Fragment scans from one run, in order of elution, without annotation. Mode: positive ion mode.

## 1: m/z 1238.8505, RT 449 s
| m/z | rel. int. |
|---|---|
| 114.133 | 24 |
| 125.066 | 15 |
| 175.078 | 19 |
| 183.113 | 16 |
| 189.096 | 19 |
| 190.095 | 15 |
| 199.138 | 15 |
| 211.146 | 17 |
| 238.187 | 16 |
| 245.160 | 22 |
| 257.124 | 32 |
| 272.935 | 15 |
| 327.112 | 18 |
| 349.158 | 19 |
| 357.105 | 19 |
| 416.251 | 16 |
| 423.291 | 26 |
| 548.280 | 16 |
| 568.434 | 16 |
| 591.332 | 20 |
| 593.255 | 19 |
| 646.408 | 16 |
| 655.392 | 15 |
| 667.487 | 17 |
| 693.368 | 17 |
| 705.451 | 17 |
| 766.439 | 17 |
| 773.354 | 16 |
| 1003.555 | 16 |
| 1122.613 | 16 |
| 1126.753 | 20 |
| 1216.858 | 18 |
| 1235.775 | 22 |
| 1236.694 | 17 |
| 1237.298 | 15 |
| 1238.848 | 999 |

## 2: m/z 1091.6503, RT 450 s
| m/z | rel. int. |
|---|---|
| 277.142 | 186 |
| 333.205 | 205 |
| 347.182 | 154 |
| 405.230 | 163 |
| 429.224 | 170 |
| 443.237 | 164 |
| 459.235 | 133 |
| 461.253 | 135 |
| 487.270 | 143 |
| 529.308 | 125 |
| 569.337 | 170 |
| 585.333 | 137 |
| 589.341 | 198 |
| 599.346 | 153 |
| 601.335 | 165 |
| 611.353 | 151 |
| 613.341 | 228 |
| 627.359 | 150 |
| 643.339 | 130 |
| 666.639 | 217 |
| 671.377 | 132 |
| 713.411 | 158 |
| 725.403 | 130 |
| 739.418 | 130 |
| 740.435 | 131 |
| 773.444 | 230 |
| 931.548 | 326 |
| 933.544 | 429 |
| 934.561 | 329 |
| 935.561 | 147 |
| 1045.618 | 306 |
| 1046.620 | 134 |
| 1057.660 | 191 |
| 1058.640 | 140 |
| 1089.643 | 417 |
| 1091.656 | 999 |

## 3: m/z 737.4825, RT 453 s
| m/z | rel. int. |
|---|---|
| 139.035 | 259 |
| 195.101 | 384 |
| 198.048 | 228 |
| 207.099 | 330 |
| 209.117 | 240 |
| 211.059 | 420 |
| 223.130 | 679 |
| 263.124 | 462 |
| 293.137 | 229 |
| 311.145 | 411 |
| 319.219 | 278 |
| 322.136 | 291 |
| 323.146 | 296 |
| 333.205 | 416 |
| 335.143 | 266 |
| 349.162 | 229 |
| 349.193 | 247 |
| 389.228 | 320 |
| 405.231 | 210 |
| 407.245 | 239 |
| 423.239 | 656 |
| 424.241 | 229 |
| 435.239 | 403 |
| 447.229 | 242 |
| 461.253 | 302 |
| 475.265 | 436 |
| 504.382 | 205 |
| 505.372 | 205 |
| 517.349 | 270 |
| 559.365 | 233 |
| 563.362 | 231 |
| 573.329 | 382 |
| 577.368 | 413 |
| 607.344 | 624 |
| 608.344 | 326 |
| 737.484 | 999 |

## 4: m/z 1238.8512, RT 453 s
| m/z | rel. int. |
|---|---|
| 139.033 | 24 |
| 141.049 | 23 |
| 146.090 | 22 |
| 190.097 | 21 |
| 220.183 | 20 |
| 223.129 | 19 |
| 229.158 | 21 |
| 255.152 | 23 |
| 261.117 | 23 |
| 265.151 | 22 |
| 273.098 | 21 |
| 286.245 | 20 |
| 297.103 | 23 |
| 319.117 | 23 |
| 324.236 | 21 |
| 357.169 | 21 |
| 393.343 | 22 |
| 401.307 | 19 |
| 492.285 | 19 |
| 529.396 | 25 |
| 609.399 | 20 |
| 633.389 | 21 |
| 733.468 | 22 |
| 737.496 | 44 |
| 738.454 | 21 |
| 738.490 | 25 |
| 761.693 | 20 |
| 766.502 | 20 |
| 767.460 | 20 |
| 796.398 | 20 |
| 803.481 | 21 |
| 937.548 | 24 |
| 1199.869 | 23 |
| 1217.869 | 33 |
| 1218.876 | 31 |
| 1238.853 | 999 |

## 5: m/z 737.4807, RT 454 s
| m/z | rel. int. |
|---|---|
| 139.035 | 255 |
| 153.052 | 220 |
| 207.098 | 566 |
| 211.057 | 501 |
| 223.129 | 577 |
| 253.106 | 369 |
| 263.127 | 654 |
| 277.142 | 222 |
| 279.120 | 241 |
| 293.135 | 267 |
| 319.227 | 330 |
| 322.138 | 436 |
| 323.144 | 331 |
| 333.201 | 199 |
| 335.146 | 663 |
| 336.151 | 212 |
| 349.161 | 289 |
| 389.226 | 303 |
| 405.221 | 441 |
| 405.253 | 291 |
| 407.240 | 568 |
| 421.253 | 265 |
| 423.236 | 652 |
| 435.231 | 396 |
| 437.250 | 233 |
| 447.234 | 408 |
| 461.253 | 293 |
| 517.352 | 220 |
| 519.252 | 279 |
| 559.356 | 333 |
| 573.338 | 417 |
| 575.394 | 232 |
| 577.371 | 949 |
| 591.384 | 269 |
| 607.344 | 284 |
| 737.479 | 999 |

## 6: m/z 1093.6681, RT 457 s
| m/z | rel. int. |
|---|---|
| 207.103 | 110 |
| 331.184 | 130 |
| 333.202 | 161 |
| 349.196 | 111 |
| 365.157 | 97 |
| 389.223 | 159 |
| 417.226 | 156 |
| 461.256 | 111 |
| 489.240 | 119 |
| 491.254 | 117 |
| 543.334 | 106 |
| 545.305 | 106 |
| 571.316 | 100 |
| 573.341 | 110 |
| 589.340 | 131 |
| 590.335 | 114 |
| 602.340 | 121 |
| 603.349 | 98 |
| 615.350 | 189 |
| 627.350 | 118 |
| 629.368 | 114 |
| 641.391 | 134 |
| 643.359 | 133 |
| 661.358 | 112 |
| 739.455 | 107 |
| 769.453 | 95 |
| 787.457 | 111 |
| 811.477 | 112 |
| 899.560 | 100 |
| 933.556 | 247 |
| 934.556 | 111 |
| 1005.574 | 119 |
| 1059.654 | 145 |
| 1090.664 | 171 |
| 1091.658 | 349 |
| 1093.668 | 999 |

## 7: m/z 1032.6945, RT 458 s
| m/z | rel. int. |
|---|---|
| 758.516 | 60 |
| 759.517 | 27 |
| 760.515 | 9 |
| 944.644 | 13 |
| 945.632 | 7 |
| 1032.695 | 999 |

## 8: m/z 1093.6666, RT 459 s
| m/z | rel. int. |
|---|---|
| 305.136 | 53 |
| 333.204 | 71 |
| 389.227 | 78 |
| 405.220 | 78 |
| 417.224 | 48 |
| 447.240 | 50 |
| 473.242 | 60 |
| 477.251 | 46 |
| 489.251 | 51 |
| 491.264 | 71 |
| 503.260 | 60 |
| 515.252 | 55 |
| 587.348 | 61 |
| 599.353 | 50 |
| 603.351 | 77 |
| 627.348 | 69 |
| 631.343 | 69 |
| 683.445 | 51 |
| 713.433 | 57 |
| 716.444 | 53 |
| 727.444 | 52 |
| 739.435 | 51 |
| 749.443 | 46 |
| 769.459 | 70 |
| 811.455 | 47 |
| 899.569 | 59 |
| 931.574 | 77 |
| 933.557 | 200 |
| 934.563 | 96 |
| 947.574 | 114 |
| 948.578 | 62 |
| 1005.569 | 71 |
| 1006.601 | 46 |
| 1059.677 | 57 |
| 1091.650 | 151 |
| 1093.668 | 999 |

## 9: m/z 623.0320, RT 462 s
| m/z | rel. int. |
|---|---|
| 269.936 | 46 |
| 287.944 | 35 |
| 289.942 | 59 |
| 290.927 | 50 |
| 329.956 | 40 |
| 331.952 | 104 |
| 349.964 | 41 |
| 351.960 | 79 |
| 353.954 | 46 |
| 373.961 | 44 |
| 393.969 | 226 |
| 413.977 | 132 |
| 415.972 | 119 |
| 455.987 | 190 |
| 457.980 | 47 |
| 475.992 | 224 |
| 477.988 | 382 |
| 478.988 | 45 |
| 540.006 | 956 |
| 541.007 | 111 |
| 558.017 | 342 |
| 559.020 | 40 |
| 623.032 | 999 |

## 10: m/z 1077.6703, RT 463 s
| m/z | rel. int. |
|---|---|
| 305.137 | 69 |
| 333.205 | 92 |
| 429.222 | 61 |
| 575.311 | 81 |
| 589.325 | 89 |
| 603.355 | 86 |
| 615.353 | 86 |
| 627.358 | 118 |
| 631.348 | 61 |
| 641.347 | 79 |
| 643.373 | 120 |
| 645.355 | 98 |
| 701.382 | 74 |
| 713.442 | 62 |
| 714.461 | 60 |
| 727.452 | 70 |
| 739.448 | 105 |
| 753.454 | 80 |
| 755.451 | 65 |
| 757.438 | 65 |
| 771.462 | 116 |
| 772.475 | 95 |
| 773.476 | 71 |
| 781.480 | 66 |
| 787.477 | 74 |
| 913.559 | 63 |
| 915.570 | 87 |
| 917.569 | 151 |
| 918.579 | 80 |
| 931.572 | 81 |
| 933.545 | 98 |
| 1043.657 | 75 |
| 1073.642 | 108 |
| 1074.642 | 115 |
| 1075.653 | 437 |
| 1077.666 | 999 |

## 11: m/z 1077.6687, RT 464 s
| m/z | rel. int. |
|---|---|
| 240.064 | 206 |
| 251.124 | 146 |
| 265.136 | 151 |
| 281.146 | 133 |
| 335.215 | 127 |
| 377.231 | 137 |
| 389.223 | 144 |
| 405.225 | 149 |
| 429.227 | 155 |
| 443.235 | 218 |
| 474.265 | 126 |
| 491.266 | 156 |
| 587.363 | 188 |
| 589.331 | 139 |
| 599.345 | 143 |
| 601.343 | 201 |
| 613.344 | 176 |
| 615.351 | 142 |
| 629.373 | 151 |
| 684.391 | 137 |
| 715.437 | 144 |
| 723.414 | 128 |
| 743.469 | 192 |
| 745.467 | 151 |
| 757.438 | 213 |
| 771.453 | 256 |
| 773.448 | 134 |
| 881.557 | 145 |
| 907.580 | 127 |
| 917.563 | 287 |
| 918.553 | 277 |
| 987.573 | 190 |
| 989.581 | 153 |
| 1073.652 | 212 |
| 1075.654 | 999 |
| 1077.669 | 887 |

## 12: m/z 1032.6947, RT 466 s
| m/z | rel. int. |
|---|---|
| 175.113 | 10 |
| 203.108 | 25 |
| 259.169 | 156 |
| 260.168 | 13 |
| 293.098 | 12 |
| 315.157 | 11 |
| 317.207 | 9 |
| 337.233 | 13 |
| 359.144 | 19 |
| 393.246 | 10 |
| 393.308 | 11 |
| 411.321 | 29 |
| 433.221 | 11 |
| 451.306 | 12 |
| 461.296 | 10 |
| 489.210 | 14 |
| 528.276 | 12 |
| 561.273 | 13 |
| 562.276 | 12 |
| 592.674 | 20 |
| 593.664 | 10 |
| 593.698 | 9 |
| 637.293 | 18 |
| 693.372 | 14 |
| 694.365 | 13 |
| 749.425 | 10 |
| 758.514 | 66 |
| 759.521 | 25 |
| 766.427 | 9 |
| 944.638 | 17 |
| 952.573 | 15 |
| 969.584 | 25 |
| 970.583 | 15 |
| 1002.565 | 57 |
| 1003.554 | 21 |
| 1032.694 | 999 |

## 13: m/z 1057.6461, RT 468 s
| m/z | rel. int. |
|---|---|
| 477.251 | 172 |
| 557.338 | 209 |
| 571.316 | 194 |
| 589.334 | 268 |
| 599.356 | 178 |
| 601.335 | 182 |
| 611.355 | 195 |
| 627.370 | 170 |
| 629.364 | 585 |
| 630.370 | 210 |
| 641.366 | 227 |
| 643.379 | 346 |
| 653.367 | 318 |
| 655.389 | 167 |
| 699.446 | 234 |
| 707.409 | 186 |
| 715.443 | 188 |
| 723.443 | 259 |
| 741.452 | 593 |
| 742.451 | 323 |
| 753.453 | 193 |
| 777.473 | 200 |
| 793.464 | 186 |
| 795.495 | 329 |
| 811.469 | 339 |
| 812.468 | 256 |
| 853.515 | 186 |
| 865.525 | 176 |
| 866.554 | 200 |
| 899.545 | 445 |
| 900.565 | 330 |
| 901.567 | 206 |
| 969.561 | 271 |
| 970.565 | 204 |
| 1011.606 | 190 |
| 1057.646 | 999 |

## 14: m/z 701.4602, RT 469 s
| m/z | rel. int. |
|---|---|
| 139.038 | 484 |
| 153.054 | 298 |
| 198.049 | 361 |
| 209.115 | 292 |
| 211.057 | 504 |
| 247.128 | 628 |
| 287.162 | 378 |
| 303.159 | 539 |
| 317.210 | 330 |
| 333.202 | 671 |
| 335.149 | 328 |
| 335.218 | 585 |
| 343.188 | 283 |
| 351.178 | 350 |
| 375.181 | 521 |
| 389.232 | 328 |
| 391.250 | 779 |
| 392.247 | 320 |
| 445.252 | 464 |
| 446.260 | 369 |
| 463.260 | 537 |
| 487.273 | 608 |
| 503.297 | 877 |
| 526.328 | 284 |
| 527.300 | 999 |
| 528.301 | 311 |
| 543.326 | 326 |
| 567.333 | 871 |
| 575.353 | 432 |
| 595.360 | 400 |
| 613.370 | 992 |
| 614.377 | 501 |
| 615.381 | 567 |
| 616.392 | 384 |
| 655.420 | 348 |
| 701.457 | 418 |

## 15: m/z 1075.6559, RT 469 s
| m/z | rel. int. |
|---|---|
| 277.146 | 135 |
| 333.202 | 162 |
| 389.223 | 134 |
| 405.221 | 126 |
| 429.220 | 141 |
| 461.253 | 133 |
| 489.262 | 138 |
| 491.263 | 135 |
| 589.315 | 186 |
| 601.345 | 216 |
| 603.350 | 142 |
| 613.340 | 156 |
| 617.377 | 135 |
| 625.373 | 129 |
| 627.343 | 159 |
| 631.340 | 154 |
| 643.371 | 153 |
| 671.389 | 130 |
| 685.367 | 132 |
| 687.367 | 145 |
| 697.469 | 127 |
| 699.434 | 145 |
| 725.415 | 140 |
| 728.433 | 133 |
| 731.426 | 186 |
| 737.413 | 154 |
| 741.438 | 178 |
| 743.447 | 158 |
| 755.467 | 150 |
| 769.450 | 167 |
| 781.455 | 131 |
| 795.455 | 141 |
| 899.542 | 138 |
| 915.537 | 130 |
| 1073.635 | 545 |
| 1075.655 | 999 |

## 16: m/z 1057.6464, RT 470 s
| m/z | rel. int. |
|---|---|
| 331.189 | 242 |
| 405.226 | 242 |
| 429.230 | 216 |
| 489.243 | 236 |
| 515.319 | 195 |
| 571.315 | 203 |
| 573.343 | 324 |
| 587.348 | 242 |
| 589.336 | 517 |
| 601.341 | 327 |
| 613.340 | 231 |
| 629.361 | 357 |
| 641.372 | 223 |
| 643.380 | 223 |
| 655.377 | 244 |
| 683.400 | 258 |
| 699.446 | 196 |
| 701.388 | 283 |
| 711.441 | 208 |
| 723.439 | 261 |
| 741.462 | 410 |
| 742.460 | 374 |
| 753.450 | 230 |
| 811.455 | 230 |
| 812.465 | 244 |
| 825.480 | 212 |
| 853.501 | 322 |
| 865.534 | 199 |
| 881.540 | 240 |
| 899.564 | 360 |
| 900.543 | 343 |
| 901.558 | 241 |
| 935.573 | 256 |
| 971.569 | 349 |
| 1011.599 | 228 |
| 1057.655 | 999 |

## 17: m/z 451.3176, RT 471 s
| m/z | rel. int. |
|---|---|
| 97.105 | 81 |
| 118.076 | 60 |
| 121.068 | 79 |
| 124.073 | 69 |
| 133.102 | 104 |
| 136.078 | 69 |
| 145.102 | 68 |
| 147.118 | 160 |
| 157.100 | 60 |
| 158.120 | 58 |
| 159.123 | 70 |
| 161.130 | 172 |
| 171.121 | 76 |
| 177.093 | 65 |
| 190.134 | 68 |
| 191.182 | 76 |
| 193.085 | 79 |
| 199.142 | 82 |
| 200.245 | 107 |
| 201.165 | 58 |
| 205.122 | 65 |
| 241.024 | 61 |
| 241.148 | 80 |
| 257.055 | 60 |
| 261.227 | 64 |
| 265.214 | 68 |
| 284.334 | 71 |
| 311.300 | 128 |
| 312.301 | 59 |
| 320.161 | 59 |
| 324.353 | 65 |
| 328.314 | 87 |
| 391.240 | 82 |
| 433.320 | 62 |
| 449.304 | 119 |
| 451.312 | 999 |

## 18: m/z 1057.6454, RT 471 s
| m/z | rel. int. |
|---|---|
| 389.232 | 240 |
| 405.228 | 287 |
| 445.255 | 249 |
| 461.246 | 224 |
| 571.326 | 210 |
| 583.360 | 205 |
| 601.335 | 222 |
| 611.358 | 232 |
| 627.370 | 244 |
| 629.364 | 371 |
| 630.370 | 204 |
| 643.383 | 260 |
| 653.363 | 219 |
| 655.377 | 193 |
| 681.431 | 234 |
| 715.441 | 195 |
| 725.427 | 207 |
| 729.449 | 201 |
| 737.454 | 219 |
| 739.443 | 219 |
| 741.456 | 271 |
| 753.447 | 339 |
| 769.492 | 206 |
| 771.433 | 209 |
| 811.460 | 226 |
| 813.475 | 199 |
| 814.477 | 215 |
| 849.529 | 234 |
| 853.499 | 195 |
| 865.543 | 394 |
| 899.548 | 487 |
| 901.553 | 288 |
| 969.560 | 232 |
| 971.561 | 264 |
| 1011.596 | 235 |
| 1057.646 | 999 |

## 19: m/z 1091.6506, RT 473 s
| m/z | rel. int. |
|---|---|
| 207.098 | 134 |
| 333.203 | 139 |
| 405.219 | 141 |
| 417.224 | 119 |
| 431.240 | 127 |
| 461.245 | 118 |
| 489.244 | 116 |
| 517.274 | 139 |
| 531.326 | 126 |
| 573.339 | 156 |
| 577.333 | 149 |
| 587.345 | 137 |
| 589.335 | 245 |
| 599.359 | 146 |
| 601.333 | 185 |
| 613.339 | 147 |
| 615.347 | 172 |
| 629.368 | 136 |
| 655.383 | 174 |
| 671.374 | 154 |
| 673.381 | 147 |
| 711.414 | 126 |
| 711.448 | 147 |
| 727.458 | 134 |
| 741.452 | 139 |
| 743.456 | 155 |
| 761.438 | 181 |
| 801.472 | 147 |
| 803.476 | 128 |
| 889.579 | 175 |
| 919.542 | 240 |
| 933.563 | 306 |
| 934.561 | 134 |
| 1003.568 | 123 |
| 1089.650 | 124 |
| 1091.650 | 999 |

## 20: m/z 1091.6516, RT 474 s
| m/z | rel. int. |
|---|---|
| 333.206 | 149 |
| 405.220 | 158 |
| 417.225 | 170 |
| 449.247 | 185 |
| 489.244 | 192 |
| 531.300 | 209 |
| 543.332 | 145 |
| 545.325 | 149 |
| 559.314 | 149 |
| 559.350 | 155 |
| 577.332 | 231 |
| 587.356 | 168 |
| 589.341 | 256 |
| 601.334 | 270 |
| 603.353 | 254 |
| 613.342 | 159 |
| 615.341 | 305 |
| 631.339 | 146 |
| 643.376 | 150 |
| 653.378 | 165 |
| 673.368 | 146 |
| 683.449 | 152 |
| 727.424 | 153 |
| 729.455 | 185 |
| 741.460 | 153 |
| 743.472 | 155 |
| 761.445 | 157 |
| 773.443 | 146 |
| 774.449 | 143 |
| 801.471 | 217 |
| 815.485 | 143 |
| 889.574 | 172 |
| 933.556 | 246 |
| 934.557 | 145 |
| 1003.560 | 190 |
| 1091.651 | 999 |

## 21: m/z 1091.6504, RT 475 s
| m/z | rel. int. |
|---|---|
| 265.141 | 121 |
| 281.133 | 124 |
| 333.198 | 140 |
| 365.161 | 118 |
| 405.218 | 198 |
| 417.226 | 141 |
| 461.252 | 134 |
| 473.250 | 150 |
| 559.298 | 152 |
| 575.362 | 116 |
| 577.336 | 133 |
| 587.356 | 146 |
| 589.336 | 169 |
| 601.337 | 211 |
| 603.362 | 152 |
| 613.361 | 164 |
| 615.358 | 170 |
| 617.367 | 143 |
| 629.368 | 134 |
| 643.345 | 129 |
| 643.377 | 128 |
| 645.352 | 151 |
| 655.379 | 167 |
| 713.423 | 172 |
| 727.434 | 118 |
| 729.461 | 122 |
| 741.444 | 127 |
| 743.465 | 189 |
| 755.465 | 178 |
| 757.440 | 129 |
| 775.460 | 125 |
| 801.468 | 198 |
| 933.553 | 146 |
| 962.601 | 117 |
| 1003.564 | 130 |
| 1091.656 | 999 |

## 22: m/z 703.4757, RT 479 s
| m/z | rel. int. |
|---|---|
| 153.053 | 109 |
| 209.114 | 227 |
| 211.059 | 155 |
| 223.131 | 266 |
| 247.130 | 364 |
| 303.156 | 420 |
| 311.148 | 135 |
| 317.207 | 211 |
| 335.220 | 376 |
| 351.177 | 239 |
| 362.171 | 196 |
| 373.236 | 135 |
| 375.175 | 167 |
| 391.244 | 349 |
| 403.243 | 106 |
| 431.239 | 125 |
| 433.254 | 135 |
| 445.254 | 237 |
| 446.264 | 249 |
| 463.264 | 411 |
| 464.269 | 118 |
| 475.266 | 202 |
| 485.289 | 138 |
| 486.294 | 277 |
| 487.297 | 119 |
| 499.302 | 112 |
| 502.364 | 133 |
| 503.297 | 211 |
| 515.296 | 134 |
| 527.298 | 834 |
| 528.300 | 284 |
| 597.377 | 483 |
| 598.381 | 185 |
| 615.387 | 999 |
| 616.389 | 422 |
| 617.390 | 119 |

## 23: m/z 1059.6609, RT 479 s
| m/z | rel. int. |
|---|---|
| 331.185 | 121 |
| 333.202 | 114 |
| 405.220 | 136 |
| 517.278 | 118 |
| 557.339 | 134 |
| 573.341 | 146 |
| 587.356 | 114 |
| 589.339 | 249 |
| 590.346 | 111 |
| 601.333 | 125 |
| 603.357 | 114 |
| 611.357 | 110 |
| 625.373 | 129 |
| 629.369 | 228 |
| 643.378 | 178 |
| 653.368 | 153 |
| 667.384 | 136 |
| 683.453 | 113 |
| 715.440 | 114 |
| 717.458 | 143 |
| 723.438 | 125 |
| 741.462 | 186 |
| 742.459 | 120 |
| 755.472 | 208 |
| 795.497 | 115 |
| 813.474 | 351 |
| 814.480 | 171 |
| 867.552 | 140 |
| 883.556 | 141 |
| 901.569 | 393 |
| 902.571 | 260 |
| 971.574 | 281 |
| 972.588 | 163 |
| 1013.615 | 160 |
| 1025.656 | 152 |
| 1059.659 | 999 |

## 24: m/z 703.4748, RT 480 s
| m/z | rel. int. |
|---|---|
| 139.034 | 207 |
| 198.050 | 152 |
| 209.117 | 200 |
| 211.057 | 521 |
| 223.132 | 440 |
| 247.131 | 361 |
| 267.123 | 180 |
| 295.150 | 234 |
| 303.158 | 329 |
| 311.148 | 354 |
| 317.208 | 315 |
| 323.146 | 255 |
| 335.218 | 603 |
| 336.222 | 162 |
| 351.176 | 232 |
| 362.169 | 185 |
| 373.233 | 199 |
| 391.244 | 527 |
| 433.255 | 244 |
| 445.254 | 255 |
| 446.262 | 293 |
| 463.264 | 999 |
| 464.267 | 158 |
| 475.265 | 333 |
| 487.264 | 542 |
| 488.269 | 201 |
| 502.362 | 465 |
| 503.360 | 174 |
| 527.296 | 559 |
| 528.301 | 156 |
| 575.355 | 196 |
| 597.377 | 498 |
| 598.379 | 236 |
| 615.386 | 889 |
| 616.392 | 366 |
| 703.476 | 169 |

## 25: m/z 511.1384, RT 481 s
| m/z | rel. int. |
|---|---|
| 284.329 | 21 |
| 423.086 | 944 |
| 424.090 | 238 |
| 425.096 | 53 |
| 467.112 | 999 |
| 468.116 | 288 |
| 469.121 | 41 |
| 508.581 | 472 |
| 509.586 | 209 |
| 511.137 | 145 |

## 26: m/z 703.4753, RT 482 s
| m/z | rel. int. |
|---|---|
| 195.099 | 70 |
| 207.100 | 220 |
| 211.057 | 134 |
| 223.129 | 139 |
| 247.133 | 73 |
| 253.105 | 70 |
| 263.125 | 341 |
| 303.158 | 112 |
| 317.209 | 155 |
| 335.145 | 291 |
| 335.218 | 345 |
| 373.234 | 75 |
| 391.206 | 91 |
| 391.245 | 151 |
| 407.240 | 113 |
| 423.235 | 179 |
| 433.250 | 68 |
| 435.234 | 190 |
| 445.259 | 171 |
| 446.260 | 158 |
| 447.267 | 79 |
| 463.268 | 347 |
| 464.273 | 82 |
| 475.265 | 146 |
| 487.266 | 999 |
| 488.270 | 280 |
| 502.357 | 65 |
| 527.292 | 84 |
| 557.343 | 284 |
| 558.345 | 104 |
| 575.354 | 546 |
| 576.359 | 167 |
| 577.361 | 85 |
| 597.377 | 74 |
| 615.389 | 214 |
| 616.391 | 109 |

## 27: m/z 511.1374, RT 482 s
| m/z | rel. int. |
|---|---|
| 256.299 | 23 |
| 423.086 | 999 |
| 424.090 | 243 |
| 425.094 | 71 |
| 467.111 | 872 |
| 468.119 | 257 |
| 469.119 | 41 |
| 508.583 | 839 |
| 509.585 | 380 |
| 511.133 | 183 |

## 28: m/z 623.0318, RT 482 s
| m/z | rel. int. |
|---|---|
| 245.936 | 53 |
| 248.979 | 41 |
| 269.940 | 37 |
| 287.948 | 65 |
| 289.940 | 71 |
| 291.937 | 58 |
| 329.959 | 57 |
| 331.954 | 115 |
| 333.955 | 40 |
| 351.960 | 72 |
| 352.946 | 39 |
| 353.956 | 46 |
| 373.967 | 52 |
| 393.969 | 216 |
| 395.967 | 44 |
| 413.975 | 155 |
| 415.973 | 177 |
| 416.958 | 37 |
| 455.986 | 201 |
| 457.984 | 87 |
| 475.994 | 258 |
| 477.987 | 518 |
| 478.989 | 56 |
| 540.006 | 999 |
| 541.009 | 118 |
| 558.015 | 381 |
| 559.023 | 55 |
| 620.704 | 165 |
| 623.031 | 955 |

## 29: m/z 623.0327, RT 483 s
| m/z | rel. int. |
|---|---|
| 245.936 | 54 |
| 269.939 | 35 |
| 287.948 | 47 |
| 289.941 | 102 |
| 290.929 | 50 |
| 292.926 | 38 |
| 309.950 | 42 |
| 311.949 | 46 |
| 329.957 | 37 |
| 331.953 | 143 |
| 351.961 | 111 |
| 352.941 | 50 |
| 353.955 | 53 |
| 373.961 | 43 |
| 393.971 | 238 |
| 395.966 | 76 |
| 411.981 | 38 |
| 413.978 | 160 |
| 415.973 | 173 |
| 455.988 | 252 |
| 457.983 | 70 |
| 475.992 | 293 |
| 477.989 | 430 |
| 478.982 | 59 |
| 540.005 | 999 |
| 541.009 | 135 |
| 558.018 | 346 |
| 559.020 | 53 |
| 620.706 | 151 |
| 623.032 | 910 |

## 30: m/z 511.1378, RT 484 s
| m/z | rel. int. |
|---|---|
| 396.060 | 33 |
| 423.086 | 662 |
| 424.089 | 193 |
| 425.095 | 65 |
| 467.111 | 666 |
| 468.113 | 226 |
| 469.123 | 35 |
| 508.580 | 999 |
| 509.585 | 486 |
| 511.138 | 128 |

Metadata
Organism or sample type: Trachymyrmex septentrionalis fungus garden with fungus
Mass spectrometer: maXis
Run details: extract: dichloromethane-methanol 2:1; method: C18 reverse phase, ESI positive, maXis Q-TOF; strain: JKS1884; material: fungus garden
Project: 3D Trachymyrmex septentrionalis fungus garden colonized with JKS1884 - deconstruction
